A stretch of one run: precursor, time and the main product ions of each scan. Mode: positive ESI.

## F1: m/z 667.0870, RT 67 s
- 622.0271=100
- 623.0345=13
- 540.0082=12
- 473.0299=8
- 159.0926=7
- 381.9465=7
- 547.0400=7
- 292.8962=6
- 524.1805=6
- 577.1969=6
- 341.2390=6
- 438.8403=6
- 482.9652=6
- 249.0592=6
- 466.9748=5
- 204.0900=5
- 625.9176=5
- 368.1302=5
- 450.8440=5
- 533.9518=5
- 426.1446=5
- 561.2942=5

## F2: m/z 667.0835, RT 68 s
- 622.0280=100
- 205.1021=23
- 623.0357=13
- 174.8996=12
- 626.3395=11
- 517.2354=11
- 547.0909=11
- 509.9326=10
- 525.1046=10
- 623.0219=10
- 296.2055=9
- 164.9219=9
- 327.9561=9
- 625.8645=8
- 341.0186=8
- 400.2693=8
- 313.2037=7
- 354.2277=7
- 486.9356=6
- 609.9875=6
- 571.8694=6
- 428.1700=5

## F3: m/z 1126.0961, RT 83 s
- 205.0955=100
- 188.0700=61
- 922.0225=23
- 206.0955=17
- 119.0712=16
- 922.9733=11
- 210.0687=11
- 146.0548=11
- 842.0886=11
- 189.0711=10
- 190.0717=10
- 144.0747=10
- 207.1001=9
- 214.2585=8
- 223.0947=7
- 844.0510=7
- 159.0851=7
- 1092.8820=6
- 839.3276=5
- 142.0632=5
- 926.4552=5

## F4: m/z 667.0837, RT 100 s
- 622.0322=100
- 623.0343=19
- 622.3837=12
- 360.0962=12
- 406.0373=11
- 314.9761=11
- 331.9501=11
- 624.0230=10
- 607.7708=10
- 530.8696=9
- 551.7791=9
- 490.1435=9
- 535.1057=9
- 408.8864=8
- 432.8394=8
- 536.8683=8
- 388.9875=8
- 462.8985=8
- 620.6392=8
- 623.7482=8
- 434.7937=7
- 489.0043=7

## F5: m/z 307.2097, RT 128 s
- 121.0127=100
- 137.0060=98
- 215.0477=36
- 153.0021=34
- 119.0010=30
- 155.0176=23
- 154.0057=22
- 172.9780=22
- 138.0107=21
- 157.9913=19
- 131.0384=19
- 203.0944=19
- 139.9316=18
- 171.0127=18
- 110.8831=18
- 161.0922=17
- 122.9943=16
- 132.0759=16
- 183.0772=16
- 200.1109=15
- 104.9814=14
- 105.9838=14

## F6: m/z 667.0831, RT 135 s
- 622.0270=100
- 623.0352=13
- 506.1064=13
- 619.9507=11
- 563.0428=11
- 548.7245=10
- 296.8766=10
- 112.0542=10
- 565.2242=9
- 360.2658=9
- 486.9139=9
- 431.2938=8
- 450.9495=8
- 487.8267=8
- 370.9236=8
- 567.1920=8
- 585.9266=8
- 624.0359=7
- 313.1933=7
- 403.9808=5

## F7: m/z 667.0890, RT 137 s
- 622.0286=100
- 623.0369=31
- 297.2191=13
- 441.2965=12
- 165.0190=11
- 445.1300=10
- 522.0480=10
- 377.2599=10
- 623.1125=9
- 619.0600=9
- 541.9791=8
- 439.8944=8
- 342.2386=8
- 386.0327=8
- 459.1379=8
- 487.1331=8
- 459.0825=7
- 413.2673=7
- 624.0408=7
- 427.8781=7
- 460.9159=7
- 625.0316=7

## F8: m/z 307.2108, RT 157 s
- 121.0138=100
- 137.0079=47
- 171.0129=34
- 153.0011=22
- 138.0109=22
- 122.9965=20
- 229.9639=16
- 153.0630=15
- 48.9017=15
- 118.9193=15
- 121.0838=15
- 258.1062=14
- 141.0957=14
- 127.0954=14
- 154.9978=14
- 104.9846=14
- 254.1643=14
- 230.1539=13
- 250.8916=13
- 122.0168=13
- 134.9908=13
- 169.9636=13

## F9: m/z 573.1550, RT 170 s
- 152.0559=100
- 136.0614=14
- 153.0591=14
- 431.9712=14
- 469.7196=13
- 543.0859=12
- 126.0629=11
- 188.0762=10
- 204.0843=10
- 116.0730=10
- 225.0843=10
- 297.1541=10
- 369.0042=10
- 147.0703=10
- 135.0209=10
- 115.0856=10
- 561.2142=10
- 376.9517=9
- 410.1374=9
- 230.0635=9
- 232.0821=9
- 244.0867=9

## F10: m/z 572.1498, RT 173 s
- 152.0561=100
- 153.0593=27
- 497.0513=9
- 229.1118=9
- 263.1933=9
- 323.0752=9
- 112.0512=8
- 135.0341=8
- 180.0826=8
- 216.9059=7
- 225.0951=7
- 498.7324=7
- 354.8495=7
- 110.0346=7
- 397.0152=7
- 350.8837=7
- 347.1254=7
- 162.0601=6
- 520.8593=6
- 248.0096=6
- 213.1310=6
- 257.0854=6

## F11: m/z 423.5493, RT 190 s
- 189.0839=100
- 112.0502=69
- 136.0629=58
- 152.0575=31
- 133.0531=26
- 101.0718=22
- 129.0675=22
- 192.0764=17
- 399.6929=17
- 414.2094=16
- 292.1991=16
- 313.2059=15
- 187.1095=15
- 349.2022=14
- 268.1439=14
- 381.1942=14
- 308.8383=13
- 126.0934=13
- 193.0761=13
- 369.1683=13
- 327.6718=13
- 389.1127=13

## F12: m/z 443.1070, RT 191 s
- 152.0565=100
- 136.0615=88
- 216.0862=39
- 127.0507=18
- 126.0643=17
- 137.0687=17
- 129.1037=14
- 332.0824=13
- 436.1748=12
- 215.1438=11
- 147.0702=11
- 312.1484=11
- 112.0472=10
- 215.1000=10
- 167.0964=10
- 329.1668=10
- 136.0321=9
- 186.1225=9
- 313.2143=9
- 242.1184=9
- 125.0731=9
- 183.9712=9

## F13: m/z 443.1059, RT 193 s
- 152.0550=100
- 136.0607=41
- 216.0873=22
- 137.0640=10
- 187.1094=9
- 135.0313=8
- 112.0497=8
- 153.0599=7
- 225.0902=7
- 156.0731=6
- 119.0371=5
- 212.1509=5
- 166.0855=5
- 186.0722=5
- 164.1030=5
- 192.0802=5
- 317.1847=5
- 143.1225=5
- 217.0898=5
- 312.1582=5
- 381.1910=5
- 254.9603=5

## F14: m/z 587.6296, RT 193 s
- 112.0507=100
- 136.0599=55
- 152.0562=52
- 216.0875=41
- 492.0620=18
- 204.0819=16
- 232.0858=16
- 112.0718=14
- 161.0585=13
- 126.0656=13
- 185.1703=12
- 327.1646=12
- 153.0600=12
- 412.0436=12
- 114.0536=11
- 360.1714=11
- 290.0587=10
- 120.0383=10
- 192.0893=10
- 517.7735=10
- 501.2654=10
- 244.1021=9

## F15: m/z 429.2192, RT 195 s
- 136.0609=100
- 143.1165=54
- 127.0493=50
- 112.0499=37
- 344.6698=29
- 152.0588=27
- 216.0878=26
- 200.9891=26
- 120.0794=24
- 188.1106=24
- 187.1061=24
- 344.1631=23
- 128.0529=23
- 144.1198=21
- 226.1584=21
- 270.1266=20
- 410.7088=20
- 110.0259=20
- 171.1187=19
- 213.0943=19
- 244.1237=19
- 297.1058=19

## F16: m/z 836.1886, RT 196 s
- 112.0504=100
- 161.0587=65
- 207.0791=30
- 514.1365=26
- 189.0833=21
- 453.7227=21
- 113.0537=20
- 225.0874=20
- 683.8326=18
- 505.0360=18
- 385.0840=17
- 142.9529=17
- 345.1461=17
- 186.0790=16
- 291.0494=16
- 402.2045=15
- 678.0900=15
- 141.0625=15
- 305.0571=15
- 140.0538=15
- 168.0665=15
- 204.0807=15

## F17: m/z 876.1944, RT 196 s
- 152.0554=100
- 136.0581=46
- 305.0537=29
- 112.0479=22
- 168.0578=21
- 873.1698=20
- 216.0910=19
- 232.0831=18
- 228.0876=16
- 403.0274=15
- 833.0206=15
- 327.0566=15
- 493.0785=15
- 614.3796=15
- 189.1052=14
- 731.8918=14
- 138.0566=13
- 286.1346=13
- 98.9877=13
- 207.0712=13
- 846.8591=13
- 656.2529=13

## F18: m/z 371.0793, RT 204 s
- 205.0150=100
- 223.0263=82
- 241.0375=48
- 205.1279=28
- 224.0295=22
- 120.0788=20
- 110.0691=16
- 227.1150=12
- 161.0246=12
- 355.0964=12
- 212.1627=12
- 179.0489=11
- 184.0414=11
- 181.9922=11
- 268.1245=11
- 131.0930=11
- 168.0796=11
- 177.0239=11
- 203.0604=11
- 216.1302=11
- 257.1203=11
- 173.1244=11

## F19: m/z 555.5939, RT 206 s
- 143.1165=100
- 171.1119=47
- 235.1081=31
- 145.0483=25
- 427.0725=20
- 167.0913=18
- 291.0958=18
- 392.1499=18
- 391.1989=18
- 413.1582=18
- 289.0711=18
- 127.0381=17
- 187.1069=17
- 358.1183=17
- 273.1312=16
- 239.1089=16
- 171.0765=16
- 373.0976=16
- 427.2122=16
- 173.1322=16
- 392.6736=15
- 144.1227=15

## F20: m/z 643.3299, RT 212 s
- 229.1526=100
- 286.1375=40
- 415.1848=26
- 388.1921=16
- 230.1548=15
- 166.0601=13
- 397.1665=13
- 340.1776=12
- 479.6945=12
- 245.0730=12
- 503.7080=12
- 259.1038=11
- 643.3210=11
- 421.1082=11
- 215.1456=10
- 299.1280=10
- 143.1195=10
- 511.1819=10
- 134.0410=9
- 216.0985=9
- 287.1364=9
- 152.0515=9

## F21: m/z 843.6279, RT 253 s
- 843.6287=100
- 181.0602=38
- 793.9368=38
- 586.9235=37
- 591.5946=30
- 293.1652=26
- 732.6243=26
- 750.3411=25
- 841.7194=25
- 749.7314=24
- 112.0477=23
- 237.1457=23
- 660.5435=23
- 329.1924=22
- 507.2791=22
- 229.1539=22
- 416.8600=21
- 821.8597=21
- 835.8641=21
- 838.5560=21
- 225.0765=20
- 622.0168=20

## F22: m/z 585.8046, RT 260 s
- 300.1533=100
- 203.1012=24
- 486.2541=11
- 324.2286=11
- 301.1601=10
- 227.1761=10
- 50.9379=9
- 214.1559=9
- 391.1978=9
- 402.1768=9
- 560.2678=9
- 159.0875=8
- 296.8217=8
- 207.1028=8
- 132.1009=8
- 404.1926=8
- 487.2558=8
- 459.2700=7
- 375.2317=7
- 179.1047=7
- 549.2414=7
- 168.9957=7

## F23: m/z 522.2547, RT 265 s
- 302.1491=100
- 205.0908=17
- 326.1696=15
- 244.1332=12
- 451.4916=12
- 227.1015=12
- 389.2083=12
- 304.1116=11
- 400.2217=10
- 507.5071=8
- 314.1615=8
- 201.1245=8
- 177.1186=8
- 303.1522=7
- 286.1258=7
- 367.1433=7
- 159.1176=7
- 228.1047=7
- 245.1157=7
- 386.2125=7
- 292.0598=7
- 188.1579=7

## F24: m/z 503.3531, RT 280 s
- 263.1704=100
- 333.1283=11
- 454.3120=11
- 417.0791=10
- 413.0898=10
- 264.1718=9
- 263.2044=9
- 147.1161=9
- 261.1118=8
- 296.1886=8
- 318.1523=8
- 130.0686=7
- 284.8820=7
- 436.8148=7
- 452.9740=7
- 376.9204=7
- 385.1430=7
- 153.0483=7
- 354.1756=7
- 389.7642=7
- 346.1333=7
- 483.3631=7

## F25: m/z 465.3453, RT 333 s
- 184.0727=100
- 125.0005=14
- 331.2093=13
- 275.1851=11
- 252.2758=10
- 308.2699=9
- 235.2148=8
- 259.1068=8
- 104.1047=8
- 142.9364=8
- 316.9229=8
- 253.2651=8
- 282.2792=8
- 229.8132=7
- 258.0838=7
- 291.0585=7
- 409.1194=7
- 290.1876=7
- 149.1362=7
- 306.2836=7
- 171.1110=7
- 185.0743=7

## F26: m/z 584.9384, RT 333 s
- 168.9937=100
- 354.9576=56
- 356.9584=29
- 417.2657=19
- 266.0874=17
- 357.9656=17
- 373.6776=15
- 540.9105=14
- 170.9913=14
- 124.0858=13
- 336.2485=12
- 210.1694=12
- 249.1000=11
- 249.1648=11
- 292.0089=11
- 438.1918=11
- 183.1472=11
- 513.2286=11
- 467.0779=11
- 272.1727=11
- 371.1074=11
- 389.2775=11

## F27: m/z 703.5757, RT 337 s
- 184.0720=100
- 288.2888=87
- 289.2897=21
- 185.0739=20
- 163.0535=17
- 271.0196=15
- 209.1275=14
- 337.1970=14
- 501.2168=13
- 636.8438=13
- 287.2051=12
- 567.2015=12
- 133.0836=12
- 288.3508=12
- 343.8882=12
- 215.0448=11
- 628.0650=11
- 197.0715=11
- 289.2064=11
- 517.2519=11
- 268.2612=11
- 286.2747=11

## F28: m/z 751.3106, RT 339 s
- 437.1912=100
- 438.1949=28
- 337.1018=13
- 130.0595=10
- 526.9742=9
- 268.1538=9
- 319.1884=9
- 371.2760=8
- 351.1591=8
- 451.2367=8
- 136.0716=8
- 636.2018=8
- 236.1334=8
- 401.1769=8
- 119.0885=8
- 537.9927=8
- 335.2396=8
- 610.5232=8
- 365.1294=7
- 281.1997=7
- 338.1102=7
- 323.1500=7

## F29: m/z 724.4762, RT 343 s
- 437.1926=100
- 438.1927=22
- 304.3003=14
- 562.6608=12
- 529.0663=12
- 296.3219=12
- 453.1812=11
- 177.1123=11
- 412.2698=10
- 129.1317=10
- 472.1573=10
- 338.1102=10
- 343.2102=10
- 164.9212=10
- 438.8153=10
- 293.1650=9
- 623.1672=9
- 313.3551=9
- 423.1010=9
- 441.0627=9
- 137.1333=9
- 407.9381=9

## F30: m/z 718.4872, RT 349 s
- 304.2838=100
- 305.2853=33
- 302.2683=17
- 299.3375=12
- 438.1983=11
- 307.0495=10
- 245.2184=10
- 306.1422=9
- 357.2574=9
- 437.2135=9
- 302.2958=9
- 463.2064=9
- 313.2672=9
- 184.0711=8
- 303.2817=8
- 306.2945=8
- 439.0402=8
- 481.3806=8
- 659.1337=8
- 413.1219=7
- 318.3082=7
- 282.2791=7

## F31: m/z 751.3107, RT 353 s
- 437.1927=100
- 438.1971=37
- 337.1027=12
- 439.1995=10
- 136.0715=6
- 335.2029=5
- 338.1086=5
- 137.0867=5
- 618.4465=5
- 322.3462=4
- 149.0585=4
- 214.1680=4
- 439.8535=4
- 477.8713=4
- 127.0685=4
- 249.1096=4
- 152.0562=4
- 131.0679=4
- 336.1572=4
- 351.2445=4
- 126.0509=3
- 285.1367=3

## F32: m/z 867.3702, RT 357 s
- 453.1666=100
- 454.1697=29
- 455.1665=10
- 437.1944=6
- 95.0310=4
- 454.2958=4

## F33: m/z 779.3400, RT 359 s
- 437.1903=100
- 438.1947=42
- 439.2005=16
- 693.9948=14
- 365.1335=13
- 421.2259=13
- 535.1740=12
- 546.2913=12
- 547.6210=12
- 262.0943=12
- 280.1936=12
- 340.3030=12
- 582.0350=12
- 221.1420=12
- 353.2218=12
- 366.1477=12
- 339.3649=11
- 340.2700=11
- 365.2900=11
- 361.0471=10
- 383.1866=10
- 413.2631=10

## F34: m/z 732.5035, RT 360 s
- 318.2979=100
- 319.3033=36
- 437.1905=34
- 316.3234=32
- 300.2888=12
- 338.1063=11
- 317.1377=10
- 721.8323=10
- 231.0926=10
- 256.2602=10
- 448.1632=10
- 337.1112=9
- 363.2905=9
- 460.1009=9
- 498.3189=9
- 184.0699=9
- 175.1389=9
- 265.2707=9
- 361.6555=9
- 353.2555=8
- 543.6509=8
- 677.3572=8

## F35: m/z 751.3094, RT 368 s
- 437.1929=100
- 438.1945=29
- 337.1029=24
- 439.1969=10
- 338.1099=6
- 335.2184=5
- 233.1891=4
- 129.0594=3
- 419.0502=3

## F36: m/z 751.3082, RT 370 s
- 437.1925=100
- 337.1037=57
- 438.1971=29
- 439.1985=11
- 338.1057=8
- 454.3120=5
- 339.1093=5
- 416.2145=4
- 313.2757=4
- 453.0753=4
- 353.1846=3
- 215.0155=3
- 143.1170=3
- 299.2480=3

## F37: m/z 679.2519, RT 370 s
- 365.1340=100
- 337.1061=66
- 338.1078=29
- 366.1356=17
- 365.1938=9
- 185.0746=7
- 367.1407=6
- 520.3370=6
- 363.1714=6
- 184.0742=5
- 285.2913=5
- 676.3934=5
- 125.0931=5
- 163.0763=5
- 407.1313=5
- 251.2506=5
- 339.1030=5
- 130.0617=5
- 320.2440=5
- 103.1341=4
- 167.1067=4
- 339.1783=4

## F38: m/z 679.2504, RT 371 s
- 365.1339=100
- 337.1040=98
- 366.1362=23
- 338.1056=21
- 437.1896=19
- 133.0813=13
- 184.0725=12
- 366.1930=8
- 335.2686=8
- 288.9967=7
- 349.1650=7
- 289.2232=7
- 677.3749=7
- 162.0726=6
- 173.1191=6
- 368.2750=6
- 426.3004=6
- 245.2246=6
- 380.6926=6
- 97.0257=6
- 316.3145=6
- 263.2348=6

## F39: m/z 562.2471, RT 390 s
- 475.2160=100
- 458.2119=37
- 136.9332=34
- 365.1351=31
- 476.2155=30
- 133.0852=24
- 372.7941=23
- 286.0774=19
- 507.5068=18
- 393.3237=18
- 335.1848=17
- 152.9915=17
- 184.0773=17
- 308.1301=17
- 503.3104=17
- 457.2102=16
- 371.2412=16
- 251.1434=16
- 127.0416=16
- 258.2792=15
- 479.2064=15
- 191.1830=15

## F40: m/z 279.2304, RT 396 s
- 136.9305=100
- 149.0234=91
- 167.0865=37
- 154.9410=32
- 184.0700=32
- 192.9546=29
- 178.0740=20
- 222.0150=17
- 227.9786=17
- 195.0793=16
- 228.9762=16
- 167.0400=15
- 150.0270=14
- 112.9922=14
- 95.0868=13
- 125.0087=13
- 91.0565=13
- 107.0885=13
- 117.0354=12
- 174.9785=12
- 121.1030=12
- 165.0752=12

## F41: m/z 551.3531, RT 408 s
- 551.3550=100
- 365.1331=28
- 184.0715=23
- 365.3008=21
- 177.1203=19
- 407.0713=14
- 331.2079=14
- 367.3167=14
- 135.0855=13
- 321.2445=13
- 372.2917=13
- 125.1287=13
- 241.0988=13
- 366.3042=13
- 98.9858=12
- 492.1611=12
- 104.1081=12
- 248.1596=12
- 185.0649=12
- 265.2741=12
- 279.1968=12
- 355.2013=12

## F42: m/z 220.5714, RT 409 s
- 161.0954=100
- 105.0341=29
- 146.0733=19
- 147.0774=19
- 133.1041=19
- 162.0981=18
- 160.9895=14
- 173.1301=13
- 178.9989=11
- 215.0213=10
- 121.0641=10
- 185.0797=9
- 185.1343=9
- 187.0415=9
- 105.0718=9
- 163.0814=8
- 194.0801=8
- 210.9857=8
- 173.0092=7
- 176.0715=7
- 165.0930=7
- 145.0665=7

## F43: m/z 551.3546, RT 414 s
- 184.0702=100
- 551.3537=60
- 185.0772=14
- 368.3257=14
- 270.3129=13
- 459.2271=13
- 365.2330=12
- 362.2581=12
- 105.1096=12
- 231.2105=12
- 255.0015=12
- 291.2347=12
- 250.1771=11
- 371.2603=11
- 308.1772=11
- 279.1829=11
- 365.1296=10
- 499.3711=10
- 173.0746=10
- 316.1305=10
- 434.2156=10
- 489.2280=10

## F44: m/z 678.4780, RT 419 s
- 184.0710=100
- 133.0852=62
- 291.2323=51
- 177.1117=26
- 121.0618=24
- 247.2045=21
- 292.2331=20
- 335.1239=20
- 191.1033=18
- 274.2271=18
- 221.1380=17
- 365.1370=16
- 309.1882=15
- 321.3297=14
- 335.2545=13
- 536.3932=13
- 379.2933=12
- 353.2890=12
- 579.1896=12
- 131.0699=11
- 490.7504=11
- 337.1017=11

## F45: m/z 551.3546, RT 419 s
- 551.3522=100
- 270.3107=18
- 184.0750=17
- 379.2522=11
- 341.3011=11
- 477.2282=9
- 111.0819=8
- 144.0745=8
- 293.1988=8
- 517.3843=8
- 151.1114=7
- 371.2564=7
- 121.1056=7
- 167.9815=7
- 205.1960=7
- 279.1479=7
- 507.4305=7
- 176.9905=7
- 219.1510=7
- 367.3213=7
- 362.2567=7
- 104.1053=7

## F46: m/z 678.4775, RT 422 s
- 133.0862=100
- 184.0718=76
- 177.1124=36
- 291.2343=20
- 209.1121=18
- 247.2039=17
- 335.2533=17
- 191.1022=14
- 121.0684=13
- 536.5038=12
- 319.1454=12
- 329.0405=12
- 253.1328=12
- 274.2228=12
- 292.2401=12
- 639.2886=12
- 271.2386=11
- 383.2254=11
- 107.9863=11
- 127.1507=11
- 279.1895=11
- 302.1469=10

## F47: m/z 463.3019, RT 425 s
- 463.3021=100
- 294.3127=19
- 312.3238=10
- 156.0729=7
- 337.1541=4
- 210.0940=4
- 448.3148=4
- 215.1030=3
- 111.0417=3
- 243.1464=3
- 207.9819=3
- 214.1157=3
- 141.1287=3
- 137.1356=3
- 378.1987=3
- 392.2909=3
- 157.1029=3
- 155.0135=3
- 320.3613=3
- 155.0664=3
- 239.1365=3
- 377.1846=3

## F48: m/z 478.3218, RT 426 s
- 478.3190=100
- 341.3028=88
- 310.3112=12
- 109.1013=7
- 158.9873=6
- 293.1718=5
- 261.2615=5
- 263.0157=5
- 293.9518=5
- 394.3535=5
- 155.0155=5
- 210.0847=5
- 141.0673=4
- 323.2357=4
- 165.1620=4
- 333.1499=4
- 439.3693=4
- 143.0148=4
- 159.1352=4
- 240.1046=4
- 335.2031=4
- 140.0657=4

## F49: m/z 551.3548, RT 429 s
- 551.3526=100
- 184.0725=52
- 368.3137=17
- 367.3204=17
- 81.9056=14
- 149.1378=14
- 301.1527=13
- 157.1279=12
- 162.0776=12
- 462.3082=12
- 252.1431=12
- 107.0938=12
- 373.7582=11
- 258.2766=11
- 112.9904=11
- 95.0621=11
- 155.0095=11
- 145.0138=11
- 186.0804=11
- 270.3204=11
- 297.2636=11
- 151.1139=10

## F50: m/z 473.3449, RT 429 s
- 473.3433=100
- 210.0931=31
- 434.2174=17
- 226.2487=16
- 225.0764=14
- 184.0692=14
- 117.0601=14
- 357.1821=13
- 389.1715=12
- 374.2503=12
- 104.1094=11
- 283.2869=11
- 304.1234=11
- 129.0887=11
- 228.2488=11
- 315.1664=10
- 116.0750=10
- 188.9768=10
- 216.1422=10
- 299.2068=10
- 228.1647=10
- 268.2709=10

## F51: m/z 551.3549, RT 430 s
- 551.3522=100
- 184.0720=67
- 367.3222=24
- 270.3146=20
- 254.1103=16
- 416.2388=15
- 193.0070=15
- 353.1920=15
- 316.1836=14
- 265.1380=14
- 238.2243=13
- 359.0254=13
- 365.3205=13
- 292.2364=13
- 312.3213=12
- 109.1026=12
- 293.1675=12
- 371.2758=12
- 393.1464=12
- 251.1624=12
- 454.2141=12
- 243.2084=11

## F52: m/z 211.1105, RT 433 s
- 174.0984=100
- 173.1303=100
- 183.1028=73
- 131.0864=49
- 143.0870=35
- 156.0868=29
- 166.0997=28
- 186.1409=26
- 185.1273=25
- 120.0791=25
- 97.9951=23
- 193.0567=19
- 131.0497=18
- 174.1352=18
- 187.0334=18
- 182.0940=17
- 203.0518=16
- 152.0587=16
- 170.0987=16
- 173.0935=16
- 155.0901=16
- 207.0712=16

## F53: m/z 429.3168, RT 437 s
- 429.3177=100
- 324.3250=15
- 171.1352=14
- 144.0790=10
- 410.3016=10
- 172.1411=9
- 325.3308=9
- 143.1024=9
- 219.2011=8
- 338.2051=7
- 355.3185=7
- 411.3155=6
- 189.1025=6
- 316.2331=6
- 233.0702=6
- 354.3050=6
- 109.1026=6
- 398.1960=6
- 132.0392=5
- 134.0662=5
- 209.1159=5
- 177.1599=5

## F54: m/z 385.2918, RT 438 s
- 385.2893=100
- 338.3404=23
- 148.1089=20
- 324.3183=19
- 200.1109=16
- 184.0764=15
- 200.9977=15
- 310.3164=15
- 285.1402=14
- 122.1162=13
- 285.1738=12
- 121.0979=12
- 359.1874=12
- 226.2500=12
- 340.3215=12
- 196.1098=11
- 163.1474=11
- 226.1752=11
- 383.3243=11
- 129.0910=11
- 187.0960=11
- 340.1675=11

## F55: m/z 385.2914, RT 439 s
- 385.2912=100
- 324.3206=21
- 226.2500=15
- 99.0273=13
- 161.9638=13
- 219.0746=13
- 148.1111=12
- 109.0632=11
- 149.0343=11
- 229.9910=11
- 122.1075=11
- 154.1519=11
- 184.0791=11
- 382.2612=11
- 112.1131=11
- 228.9792=11
- 250.1741=11
- 291.1908=11
- 146.9714=11
- 214.0576=11
- 104.1114=10
- 166.1214=10

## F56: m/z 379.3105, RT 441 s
- 379.3097=100
- 182.0799=10
- 184.0701=6
- 145.0976=6
- 277.1837=5
- 196.1181=5
- 195.1200=5
- 152.0734=5
- 195.0993=5
- 359.1799=5
- 304.8518=4
- 372.1765=4
- 340.2592=4
- 264.0677=4
- 326.2160=4
- 173.1322=4
- 332.2288=4
- 266.1392=4
- 343.2221=4
- 321.1767=4
- 377.2971=4
- 377.2637=3

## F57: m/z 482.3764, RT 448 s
- 465.3507=100
- 482.3778=84
- 129.1013=40
- 181.0957=34
- 215.0831=28
- 341.3010=28
- 184.0685=27
- 466.3559=26
- 133.0869=23
- 326.2856=23
- 184.1195=18
- 373.2256=17
- 213.0639=17
- 130.1056=16
- 198.1192=15
- 118.0515=14
- 155.0144=14
- 124.9997=13
- 102.0468=13
- 339.3100=13
- 308.3348=13
- 133.0187=12

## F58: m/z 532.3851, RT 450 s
- 532.3882=100
- 184.0732=36
- 215.1281=34
- 471.3073=29
- 227.1837=28
- 473.2969=26
- 369.3514=24
- 255.1348=23
- 367.3369=23
- 505.4443=22
- 370.2421=22
- 165.0878=21
- 306.2695=21
- 489.2960=21
- 334.1519=19
- 344.2788=19
- 119.0862=19
- 362.3362=19
- 332.3011=19
- 222.0208=19
- 253.0751=19
- 264.1677=19

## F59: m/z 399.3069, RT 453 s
- 399.3082=100
- 153.0514=18
- 383.3405=11
- 321.1339=11
- 223.1420=10
- 116.0707=10
- 135.1178=10
- 154.8190=10
- 338.3257=10
- 185.0756=9
- 321.2209=9
- 341.1753=9
- 109.0985=9
- 264.2705=9
- 191.1776=9
- 301.1147=8
- 245.1156=8
- 377.2560=8
- 397.3237=8
- 95.0834=8
- 308.3291=8
- 124.9975=8

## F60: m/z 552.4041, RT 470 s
- 184.0712=100
- 534.3849=26
- 552.4031=18
- 185.0829=16
- 277.1737=16
- 104.1082=16
- 285.1300=15
- 311.3628=14
- 403.3175=13
- 135.0785=13
- 129.1406=13
- 299.2547=13
- 286.3139=12
- 403.2337=12
- 135.1132=12
- 369.3309=12
- 311.3172=12
- 113.0685=12
- 246.1562=12
- 497.2410=11
- 550.6238=11
- 323.1354=11

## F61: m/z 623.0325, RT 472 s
- 623.0299=100
- 184.0725=61
- 343.1924=43
- 293.1751=37
- 621.3748=29
- 361.2062=28
- 540.0040=27
- 272.1463=24
- 298.2000=23
- 475.9939=23
- 530.2647=23
- 325.2079=22
- 193.1092=22
- 323.2320=22
- 423.3093=22
- 284.3015=21
- 303.2053=21
- 362.2645=21
- 403.1500=20
- 286.3054=19
- 421.2761=19
- 305.3170=19

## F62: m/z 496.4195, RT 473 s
- 322.3441=100
- 133.0863=67
- 254.2858=49
- 272.2903=43
- 340.3533=39
- 465.4488=32
- 283.1697=22
- 323.3486=19
- 184.0717=19
- 139.0699=17
- 190.1235=17
- 248.1270=17
- 239.1499=17
- 341.3621=16
- 154.1222=15
- 343.1896=15
- 266.2721=14
- 143.0337=14
- 156.0159=14
- 103.0735=14
- 167.0656=13
- 388.3796=13

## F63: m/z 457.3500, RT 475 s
- 457.3490=100
- 382.3443=18
- 378.3121=16
- 199.1670=14
- 189.0324=13
- 438.3379=11
- 313.1988=10
- 341.3012=10
- 415.3064=10
- 95.0880=10
- 156.0333=9
- 141.0649=9
- 355.2384=8
- 137.1332=8
- 397.3236=8
- 177.1704=8
- 322.2319=8
- 267.2642=8
- 145.1000=8
- 197.0769=8
- 155.0096=7
- 168.0797=7

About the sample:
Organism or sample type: Homo sapiens
Mass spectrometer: maXis
Dose: pH 6
Clinical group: cystic fibrosis
Treatment: culture in medium at set pH
Material: cystic fibrosis sputum
Study: WinCF pH Experiment Dec 2015
Tags: Cystic Fibrosis
Repository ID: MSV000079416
